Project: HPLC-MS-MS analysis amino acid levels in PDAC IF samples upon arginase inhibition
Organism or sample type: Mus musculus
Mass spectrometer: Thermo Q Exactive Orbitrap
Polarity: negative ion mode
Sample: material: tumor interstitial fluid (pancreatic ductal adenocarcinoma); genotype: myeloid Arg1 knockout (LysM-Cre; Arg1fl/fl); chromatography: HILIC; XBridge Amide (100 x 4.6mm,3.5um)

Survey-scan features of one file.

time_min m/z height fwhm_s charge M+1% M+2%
3.64 413.197 3.4e5 11 - - -
3.64 251.129 3.2e5 14 - - -
3.64 97.325 2.8e5 17 - - -
3.64 297.280 2.7e5 11 - - -
3.64 119.050 2.5e5 11 - - -
3.64 289.194 2.1e5 10 - - -
3.64 223.028 1.8e5 11 - - -
3.64 100.737 1.7e5 11 - - -
3.64 206.977 1.5e5 15 - - -
3.66 437.304 6.5e5 12 - - -
3.66 79.957 6.3e5 15 - - -
3.66 361.261 6.1e5 12 - - -
3.66 109.029 5.3e5 10 - - -
3.66 333.280 3.8e5 10 - - -
3.66 379.262 3.4e5 18 - - -
3.66 333.007 3.1e5 15 - - -
3.66 295.264 3.1e5 8 - - -
3.66 418.553 3.1e5 11 - - -
3.66 390.269 3.1e5 5 - - -
3.66 214.051 2.8e5 7 - - -
3.66 189.986 2.5e5 14 - - -
3.66 355.264 1.8e5 8 - - -
3.66 70.818 1.7e5 14 - - -
3.66 209.085 1.7e5 10 - - -
3.68 391.263 6.6e5 18 1 43 -
3.68 108.902 4.7e5 13 - - -
3.68 393.312 3.8e5 13 - - -
3.68 456.203 3.1e5 11 - - -
3.71 379.226 4.9e5 11 - - -
3.71 217.052 4.9e5 10 - - -
3.71 385.237 4.7e5 14 - - -
3.71 403.271 4.2e5 10 - - -
3.71 401.212 4.0e5 15 - - -
3.71 173.991 3.4e5 10 - - -
3.71 93.034 3.4e5 5 - - -
3.71 75.810 2.4e5 11 - - -
3.71 94.925 2.1e5 10 - - -
3.71 239.033 2.1e5 17 - - -
3.71 399.223 2.0e5 14 - - -
3.71 377.197 1.6e5 13 - - -
3.71 156.912 1.1e5 21 - - -
3.71 98.821 1.1e5 7 - - -
3.73 343.285 5.3e5 13 - - -
3.73 291.080 3.5e5 7 - - -
3.73 362.239 3.2e5 7 - - -
3.73 463.327 3.0e5 8 - - -
3.73 230.997 2.7e5 11 - - -
3.73 293.016 2.5e5 8 - - -
3.73 158.939 2.0e5 8 - - -
3.73 216.056 1.5e5 11 - - -
3.75 252.010 5.3e5 14 - - -
3.75 381.242 4.8e5 15 - - -
3.75 339.210 4.6e5 14 - - -
3.75 377.210 4.4e5 14 - - -
3.75 439.283 3.9e5 8 - - -
3.75 361.236 3.5e5 14 - - -
3.75 417.100 3.0e5 15 - - -
3.75 339.255 2.6e5 11 - - -
3.75 341.269 2.3e5 11 - - -
3.75 151.061 2.1e5 27 - - -
3.75 236.096 1.9e5 10 - - -
3.75 437.269 1.9e5 10 - - -
3.75 69.810 1.7e5 10 - - -
3.75 355.287 1.6e5 7 - - -
3.75 60.020 9.1e4 13 - - -
3.78 337.237 4.4e5 14 - - -
3.78 267.233 4.2e5 11 - - -
3.78 361.001 3.7e5 10 - - -
3.78 351.220 3.6e5 10 - - -
3.78 299.202 2.2e5 15 - - -
3.78 239.129 1.9e5 13 - - -
3.78 110.899 1.9e5 24 - - -
3.78 131.091 1.7e5 117 - - -
3.78 80.373 1.1e5 13 - - -
3.78 82.030 9.0e4 175 - - -
3.80 63.810 2.4e5 13 - - -
3.80 202.018 2.0e5 10 - - -
3.80 171.103 1.9e5 26 - - -
3.80 193.087 1.1e5 16 - - -
3.80 195.087 7.8e4 11 - - -
3.82 271.061 5.6e5 8 - - -
3.82 345.244 4.8e5 10 - - -
3.82 325.275 2.7e5 10 - - -
3.82 255.346 1.8e5 12 - - -
3.82 375.221 1.7e5 11 - - -
3.82 269.046 1.5e5 8 - - -
3.82 315.210 1.5e5 11 - - -
3.82 327.291 1.3e5 11 - - -
3.82 156.001 1.2e5 8 - - -
3.82 260.023 1.1e5 7 - - -
3.82 66.018 1.0e5 18 - - -
3.82 155.071 9.9e4 20 - - -
3.82 122.000 6.7e4 12 - - -
3.85 239.201 1.6e5 8 - - -
3.85 290.197 1.3e5 9 - - -
3.85 255.187 9.3e4 11 - - -
3.87 165.019 3.5e5 33 - - -
3.87 136.892 3.2e5 10 - - -
3.87 247.170 2.2e5 12 1 25 -
3.87 138.020 2.2e5 12 - - -
3.87 379.206 1.8e5 7 - - -
3.87 407.007 1.7e5 6 - - -
3.87 357.201 1.7e5 6 - - -
3.87 135.895 1.1e5 6 - - -
3.87 378.214 1.0e5 7 - - -
3.87 309.979 8.3e4 7 - - -
3.87 285.171 7.6e4 6 - - -
3.87 156.998 6.6e4 10 - - -
3.87 237.186 6.4e4 16 - - -
3.87 160.062 6.1e4 9 - - -
3.87 190.884 5.9e4 13 - - -
3.89 323.259 3.1e5 11 1 22 -
3.89 157.901 2.7e5 4 - - -
3.89 213.186 2.0e5 12 - - -
3.89 344.154 1.1e5 10 - - -
3.92 317.213 5.1e5 12 1 28 -
3.92 307.228 1.3e5 12 - - -
3.92 431.050 8.3e4 7 - - -
3.94 211.170 1.2e5 12 - - -
3.94 219.106 7.1e4 12 - - -
3.94 253.181 5.6e4 22 - - -
3.97 405.229 2.6e5 12 1 26 -
3.97 339.145 2.4e5 13 1 17 -
3.97 331.205 1.5e5 16 1 25 24
3.97 277.145 9.4e4 7 - - -
3.97 447.348 7.5e4 10 - - -
3.97 449.363 6.9e4 16 - - -
3.97 416.424 4.0e4 9 - - -
3.97 417.025 3.6e4 15 - - -
3.99 401.041 6.2e5 12 1 12 -
3.99 400.003 4.7e5 13 1 16 -
3.99 221.155 4.4e5 12 1 13 -
3.99 305.161 3.3e5 15 1 18 -
3.99 151.040 3.1e5 46 1 17 -
3.99 177.165 1.6e5 12 - - -
3.99 473.363 8.1e4 9 - - -
3.99 292.200 7.5e4 8 - - -
3.99 445.332 7.4e4 15 - - -
3.99 128.053 6.7e4 18 - - -
3.99 245.140 6.7e4 18 - - -
3.99 60.020 6.3e4 8 - - -
3.99 373.295 5.8e4 8 - - -
3.99 238.153 5.4e4 6 - - -
3.99 146.025 5.4e4 28 - - -
3.99 113.061 5.3e4 20 - - -
3.99 249.150 4.1e4 12 - - -
3.99 136.017 3.2e4 13 - - -
4.02 249.032 3.4e5 12 1 13 -
4.02 257.213 9.0e4 21 - - -
4.02 255.197 8.8e4 12 - - -
4.02 305.189 7.0e4 10 - - -
4.02 209.155 6.1e4 16 - - -
4.02 215.015 3.4e4 8 - - -
4.04 376.996 2.8e5 15 - - -
4.04 167.878 1.2e5 13 - - -
4.04 185.155 1.1e5 13 - - -
4.04 169.878 9.6e4 15 - - -
4.04 219.139 4.2e4 7 - - -
4.07 303.173 1.6e5 9 - - -
4.07 165.056 5.5e4 22 - - -
4.07 223.134 5.2e4 25 - - -
4.07 281.117 4.4e4 13 - - -
4.07 363.183 2.7e4 6 - - -
4.09 123.045 4.4e5 13 1 8 -
4.09 281.212 2.1e5 10 1 19 -
4.09 68.996 1.8e5 12 - - -
4.09 359.223 1.2e5 13 1 33 -
4.09 417.156 1.1e5 10 - - -
4.09 378.994 9.9e4 13 - - -
4.09 257.176 7.4e4 17 - - -
4.09 453.132 6.5e4 9 - - -
4.09 156.998 6.3e4 10 - - -
4.09 455.013 5.6e4 6 - - -
4.09 291.145 5.4e4 15 - - -
4.09 261.186 5.1e4 6 - - -
4.09 336.226 3.8e4 13 - - -
4.09 175.149 3.6e4 6 - - -
4.11 265.181 4.4e5 12 1 20 -
4.11 116.907 4.4e5 12 - - -
4.11 118.904 4.0e5 12 - - -
4.11 447.135 3.7e5 7 1 22 -
4.11 162.894 3.6e5 12 - - -
4.11 160.897 3.5e5 13 - - -
4.11 148.907 2.2e5 10 - - -
4.11 361.239 1.9e5 10 - - -
4.11 483.370 1.9e5 6 - - -
4.11 315.173 1.6e5 10 1 27 38
4.11 323.184 1.6e5 7 - - -
4.11 164.891 1.3e5 12 - - -
4.11 180.879 1.2e5 9 - - -
4.11 377.174 1.1e5 7 - - -
4.11 337.169 9.4e4 7 - - -
4.11 173.987 8.3e4 13 - - -
4.11 361.200 7.1e4 9 - - -
4.11 253.051 6.2e4 15 - - -
4.11 379.216 6.0e4 9 - - -
4.11 141.012 5.4e4 9 - - -
4.11 477.176 5.3e4 10 - - -
4.11 156.984 5.1e4 16 - - -
4.11 233.012 4.7e4 38 - - -
4.11 270.778 4.7e4 13 - - -
4.11 149.969 3.0e4 9 - - -
4.14 146.908 4.7e5 10 - - -
4.14 277.158 4.5e5 9 1 17 29
4.14 118.041 4.3e5 10 - - -
4.14 155.874 3.9e5 9 - - -
4.14 481.354 3.2e5 7 1 30 -
4.14 178.881 2.4e5 7 - - -
4.14 339.158 2.1e5 9 - - -
4.14 157.872 1.8e5 9 - - -
4.14 217.017 6.2e4 11 - - -
4.14 261.007 5.6e4 7 - - -
4.14 218.997 5.6e4 20 - - -
4.14 159.869 4.9e4 7 - - -
4.16 171.139 4.8e5 9 1 10 -
4.16 337.142 2.9e5 7 1 14 -
4.16 321.168 2.6e5 7 - - -
4.16 293.176 2.2e5 9 1 19 -
4.16 114.936 1.4e5 44 - - -
4.16 183.139 1.2e5 10 - - -
4.16 209.118 9.5e4 10 - - -
4.16 241.191 7.3e4 7 - - -
4.16 449.151 5.9e4 7 - - -
4.16 179.144 4.7e4 6 - - -
4.19 479.338 4.2e5 6 1 30 -
4.19 360.715 3.9e5 9 - - -
4.19 362.715 3.5e5 9 - - -
4.19 193.123 3.1e5 9 - - -
4.19 163.113 2.0e5 7 - - -
4.19 279.124 1.8e5 9 - - -
4.19 125.900 1.8e5 19 - - -
4.19 149.133 1.3e5 7 - - -
4.19 377.200 1.1e5 9 - - -
4.19 255.088 1.1e5 6 - - -
4.19 335.153 9.5e4 9 - - -
4.19 116.934 8.0e4 33 - - -
4.19 429.301 7.8e4 7 - - -
4.19 269.139 7.3e4 11 - - -
4.19 185.028 5.8e4 8 - - -
4.19 297.124 4.5e4 6 - - -
4.19 309.171 3.7e4 7 - - -
4.21 123.902 5.3e5 20 - - -
4.21 157.087 3.1e5 7 - - -
4.21 313.238 2.3e5 8 1 23 -
4.21 136.892 2.3e5 7 - - -
4.21 227.165 2.0e5 8 - - -
4.21 335.223 1.6e5 20 - - -
4.21 229.181 1.1e5 9 - - -
4.21 497.167 1.0e5 7 - - -
4.21 127.897 8.4e4 17 - - -
4.21 249.077 7.8e4 7 - - -
4.21 309.207 7.7e4 10 - - -
4.21 467.203 7.6e4 7 - - -
4.21 147.118 6.9e4 7 - - -
4.21 273.126 6.8e4 6 - - -
4.21 263.165 4.9e4 9 - - -
4.21 391.285 4.1e4 9 - - -
4.21 301.051 3.6e4 8 - - -
4.21 191.108 2.5e4 16 - - -
4.23 311.223 2.7e5 11 1 22 -
4.23 251.142 1.6e5 6 - - -
4.23 249.126 1.6e5 6 - - -
4.23 167.108 1.5e5 8 - - -
4.23 155.108 1.5e5 10 - - -
4.23 483.176 1.4e5 7 - - -
4.23 241.072 1.2e5 7 - - -
4.23 236.078 1.1e5 6 - - -
4.23 297.147 8.1e4 6 - - -
4.23 244.138 6.9e4 7 - - -
4.23 285.207 6.8e4 7 - - -
4.23 349.216 6.1e4 6 - - -
4.23 199.134 5.6e4 10 - - -
4.23 251.129 5.0e4 14 - - -
4.23 313.142 4.6e4 6 - - -
4.23 297.169 4.0e4 7 - - -
4.23 255.160 3.8e4 8 - - -
4.23 463.343 3.7e4 6 - - -
4.23 371.200 3.3e4 10 - - -
4.26 239.033 6.6e5 16 1 7 12
4.26 185.118 4.7e5 7 - - -
4.26 211.134 4.4e5 7 1 10 -
4.26 389.192 2.7e5 7 - - -
4.26 333.208 2.4e5 9 1 23 -
4.26 253.145 2.2e5 7 - - -
4.26 436.283 2.1e5 7 1 22 -
4.26 465.166 1.8e5 7 1 21 -
4.26 357.156 1.5e5 7 - - -
4.26 171.012 1.4e5 9 - - -
4.26 163.040 1.3e5 9 - - -
4.26 464.315 1.3e5 7 - - -
4.26 163.076 1.2e5 6 - - -
4.26 383.244 1.2e5 7 - - -
4.26 315.197 1.1e5 10 - - -
4.26 353.234 1.0e5 7 - - -
4.26 183.103 9.0e4 9 - - -
4.26 359.190 8.7e4 7 - - -
4.26 201.150 8.4e4 9 - - -
4.26 480.310 8.2e4 9 - - -
4.26 379.249 7.7e4 13 - - -
4.26 199.007 7.6e4 11 - - -
4.26 282.148 7.2e4 7 - - -
4.26 311.126 7.2e4 7 - - -
4.26 369.229 6.9e4 9 - - -
4.26 283.191 6.6e4 10 - - -
4.26 209.989 6.0e4 14 - - -
4.26 462.298 5.6e4 6 - - -
4.26 306.192 4.9e4 6 - - -
4.26 452.279 4.9e4 6 - - -
4.26 242.176 4.8e4 13 - - -
4.26 347.200 4.8e4 11 - - -
4.26 173.118 4.6e4 10 - - -
4.26 287.223 4.4e4 10 - - -
4.26 117.056 4.4e4 42 - - -
4.26 233.118 4.3e4 6 - - -
4.26 281.176 4.2e4 8 - - -
4.26 179.071 3.7e4 9 - - -
4.26 96.970 3.6e4 14 - - -
4.28 214.988 6.2e5 11 1 7 33
4.28 333.111 4.1e5 7 1 13 31
4.28 297.135 1.5e5 9 - - -
4.28 410.201 8.2e4 9 - - -
4.28 241.145 3.2e4 13 - - -
4.28 199.098 2.6e4 6 - - -
4.30 203.997 8.6e4 20 - - -
4.30 132.954 4.9e4 27 - - -
4.33 179.038 4.6e5 92 - - -
4.33 201.026 4.5e5 22 1 11 13
4.33 173.004 2.7e5 13 - - -
4.33 172.958 1.2e5 27 - - -
4.33 131.071 5.0e4 52 - - -
4.33 60.020 4.8e4 13 - - -
4.33 196.994 4.5e4 9 - - -
4.33 148.044 3.2e4 67 - - -
4.33 366.250 3.1e4 7 - - -
4.33 152.044 2.3e4 32 - - -
4.35 119.017 5.7e5 68 - - -
4.35 157.994 3.2e5 92 - - -
4.35 208.935 2.5e5 20 - - -
4.35 120.070 1.7e5 92 - - -
4.35 192.959 1.5e5 23 - - -
4.35 130.957 1.3e5 19 - - -
4.35 299.006 1.1e5 20 - - -
4.35 210.932 1.0e5 22 - - -
4.35 234.976 9.1e4 45 - - -
4.35 250.982 8.7e4 10 - - -
4.35 175.001 8.7e4 16 - - -
4.35 117.075 8.5e4 194 - - -
4.35 226.996 7.1e4 13 - - -
4.35 267.090 6.7e4 14 - - -
4.35 194.956 5.9e4 20 - - -
4.35 202.988 3.9e4 31 - - -
4.35 253.017 3.8e4 19 - - -
4.35 203.002 3.6e4 25 - - -
4.35 252.978 3.6e4 6 - - -
4.35 141.062 3.4e4 7 - - -
4.35 374.992 3.2e4 14 - - -
4.35 124.991 3.2e4 19 - - -
4.35 412.958 3.0e4 12 - - -
4.35 168.914 2.6e4 15 - - -
4.35 157.044 2.3e4 45 - - -
4.35 187.007 2.3e4 15 - - -
4.38 158.989 5.5e5 93 - - -
4.38 314.980 1.5e5 20 - - -
4.38 220.996 6.3e4 23 - - -
4.38 400.003 5.4e4 12 - - -
4.38 235.974 5.4e4 27 - - -
4.38 138.988 4.0e4 30 - - -
4.38 174.987 3.8e4 17 - - -
4.38 187.001 2.6e4 22 - - -
4.38 352.945 2.5e4 19 - - -
4.38 253.051 2.3e4 13 - - -
4.40 82.954 3.1e5 33 - - -
4.40 84.952 9.5e4 32 - - -
4.40 142.975 8.8e4 58 - - -
4.40 138.093 4.7e4 60 - - -
4.40 171.028 4.1e4 32 - - -
4.40 154.058 4.1e4 68 - - -
4.40 287.002 4.0e4 19 - - -
4.40 286.912 3.2e4 19 - - -
4.40 236.971 3.1e4 39 - - -
4.40 396.983 3.1e4 13 - - -
4.40 232.925 3.0e4 12 - - -
4.40 194.911 2.5e4 13 - - -
4.42 149.001 9.4e4 25 - - -
4.42 141.011 7.3e4 23 - - -
4.42 126.910 5.9e4 35 - - -
4.42 109.029 3.4e4 29 - - -
4.42 183.049 3.3e4 53 - - -
4.42 119.039 2.6e4 15 - - -
4.42 77.029 2.1e4 26 - - -
4.45 237.994 5.8e4 13 - - -
4.45 336.971 2.7e4 20 - - -
4.45 126.031 2.6e4 41 - - -
4.45 113.989 2.5e4 6 - - -
4.47 192.913 3.4e4 47 - - -
4.47 128.053 3.3e4 47 - - -
4.47 252.010 2.8e4 20 - - -
4.47 180.038 1.8e4 31 - - -
4.50 126.909 5.6e4 33 - - -
4.50 190.982 4.4e4 19 - - -
